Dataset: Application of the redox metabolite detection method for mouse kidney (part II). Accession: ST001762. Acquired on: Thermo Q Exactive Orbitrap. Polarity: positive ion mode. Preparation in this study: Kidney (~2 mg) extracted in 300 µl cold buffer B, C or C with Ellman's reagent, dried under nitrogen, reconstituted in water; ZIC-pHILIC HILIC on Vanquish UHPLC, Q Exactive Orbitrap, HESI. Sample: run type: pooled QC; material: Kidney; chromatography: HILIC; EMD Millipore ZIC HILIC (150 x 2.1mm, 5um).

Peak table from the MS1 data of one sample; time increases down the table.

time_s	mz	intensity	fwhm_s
602	336.140	2.5e5	17
602	450.005	1.9e5	17
602	458.081	1.7e5	12
602	519.039	1.5e5	9
602	855.066	1.3e5	8
602	752.072	1.0e5	9
602	358.136	1.0e5	14
602	504.180	7.1e4	12
604	450.019	7.3e5	17
604	238.092	2.9e5	17
604	339.070	2.9e5	16
604	97.028	2.6e5	9
604	497.057	2.3e5	12
604	508.110	1.4e5	12
604	293.098	1.3e5	22
604	228.071	1.3e5	23
604	246.145	1.3e5	12
604	287.135	1.3e5	17
604	822.686	1.2e5	9
604	272.124	9.8e4	8
604	336.087	9.6e4	22
604	318.202	8.7e4	9
606	337.079	8.8e5	15
606	347.025	6.8e5	13
606	360.150	6.3e5	20
606	348.213	6.3e5	15
606	192.050	5.9e5	29
606	345.142	5.5e5	13
606	164.055	5.4e5	14
606	202.107	5.2e5	13
606	246.156	3.3e5	22
606	422.036	2.8e5	11
606	516.426	2.2e5	134
606	405.009	2.1e5	13
606	184.181	2.1e5	74
606	302.182	2.1e5	14
606	497.116	2.0e5	15
606	457.169	1.9e5	15
606	284.053	1.9e5	20
606	216.098	1.8e5	17
606	483.150	1.7e5	9
606	350.156	1.6e5	13
606	544.457	1.5e5	47
606	131.053	1.5e5	13
606	294.028	1.3e5	9
606	307.150	1.3e5	14
606	388.182	1.2e5	29
606	243.109	1.1e5	14
606	616.177	1.1e5	19
606	144.138	1.0e5	79
606	260.124	9.5e4	13
606	293.134	8.8e4	9
606	148.080	8.7e4	26
606	559.095	8.6e4	16
606	146.045	8.4e4	12
606	366.151	8.1e4	9
606	272.096	7.6e4	9
606	472.001	6.5e4	9
608	630.071	9.0e5	15
608	281.149	5.7e5	15
608	188.055	4.2e5	15
608	146.980	4.1e5	168
608	288.155	3.9e5	17
608	365.105	3.8e5	28
608	138.055	3.6e5	13
608	322.066	3.5e5	13
608	277.116	2.8e5	13
608	337.040	2.6e5	15
608	652.053	2.3e5	13
608	320.109	2.1e5	13
608	625.116	2.1e5	11
608	342.070	1.6e5	15
608	286.176	1.5e5	13
608	373.172	1.4e5	13
608	213.016	1.4e5	13
608	206.079	1.4e5	11
608	168.065	1.2e5	13
608	273.156	1.1e5	11
608	308.127	1.1e5	9
608	259.092	9.9e4	9
608	361.208	8.3e4	11
608	209.077	7.5e4	11
611	245.061	8.9e5	13
611	144.982	7.9e5	168
611	210.196	5.7e5	142
611	420.163	5.7e5	19
611	511.097	5.4e5	15
611	210.061	5.3e5	23
611	298.101	3.6e5	11
611	142.050	1.9e5	13
611	227.063	1.6e5	11
611	171.005	1.6e5	15
611	264.039	1.1e5	11
611	322.124	9.9e4	9
611	256.102	9.5e4	13
611	237.196	8.2e4	77
611	72.081	7.6e4	22
611	135.080	7.6e4	39
611	82.014	7.6e4	24
611	157.122	6.6e4	13
613	357.123	5.6e5	19
613	233.027	3.8e5	19
613	428.176	3.6e5	15
613	284.196	2.8e5	92
613	112.050	2.7e5	13
613	305.145	2.6e5	15
613	615.155	2.4e5	13
613	324.059	1.8e5	13
613	304.107	1.6e5	17
613	330.202	1.5e5	13
613	333.202	1.5e5	11
613	242.078	1.4e5	11
613	385.146	1.4e5	13
613	248.124	1.2e5	20
613	469.018	1.1e5	11
613	172.072	9.5e4	15
613	288.119	8.5e4	20
613	451.007	7.9e4	25
613	323.145	7.0e4	24
613	368.425	6.7e4	43
615	191.066	8.5e5	15
615	256.094	5.5e5	37
615	282.118	3.9e5	13
615	450.158	3.2e5	15
615	357.080	2.0e5	15
615	260.053	1.9e5	13
615	174.998	1.1e5	13
615	156.987	1.1e5	15
615	333.166	9.0e4	13
615	228.018	8.0e4	9
615	517.430	6.9e4	17
617	484.111	5.0e5	15
617	303.166	4.4e5	15
617	255.008	3.2e5	17
617	277.046	2.0e5	13
617	371.229	1.7e5	15
617	237.108	1.6e5	46
617	267.134	1.6e5	15
617	213.048	1.5e5	13
617	281.116	1.5e5	11
617	664.172	1.5e5	11
617	295.150	1.4e5	15
617	286.095	1.4e5	22
617	271.129	1.4e5	15
617	217.191	1.4e5	22
617	276.155	1.3e5	17
617	236.998	1.2e5	17
617	332.193	1.0e5	13
617	320.034	9.3e4	13
617	301.150	9.3e4	15
617	140.126	9.2e4	50
617	170.012	8.5e4	13
617	263.160	8.2e4	11
617	317.145	7.6e4	24
617	493.022	7.6e4	9
617	304.150	7.5e4	11
617	205.118	7.1e4	11
617	86.060	7.0e4	26
617	106.050	6.5e4	20
617	169.122	6.4e4	35
617	329.182	6.2e4	28
619	175.083	7.7e5	17
619	231.097	7.5e5	13
619	126.103	6.2e5	28
619	451.240	3.4e5	15
619	318.129	2.6e5	24
619	300.166	1.8e5	20
619	375.224	1.8e5	15
619	241.118	1.7e5	11
619	332.156	1.6e5	13
619	231.011	1.5e5	17
619	376.171	1.5e5	13
619	367.121	1.3e5	17
619	302.098	9.2e4	13
619	235.038	6.6e4	11
621	206.113	3.1e5	15
621	527.158	3.0e5	24
621	358.209	1.5e5	22
621	439.142	1.3e5	15
621	449.014	1.1e5	9
621	337.088	9.9e4	20
621	289.175	8.3e4	11
621	314.134	6.4e4	11
624	300.192	8.9e5	13
624	321.129	6.9e5	15
624	697.102	5.9e5	11
624	263.013	5.8e5	11
624	337.160	5.1e5	13
624	146.165	3.2e5	20
624	290.084	3.2e5	11
624	719.084	2.9e5	9
624	332.145	2.7e5	15
624	287.135	2.6e5	15
624	393.018	2.1e5	11
624	387.010	2.1e5	11
624	231.026	1.8e5	15
624	427.032	1.8e5	13
624	180.087	1.7e5	17
624	275.171	1.7e5	11
624	271.140	1.6e5	17
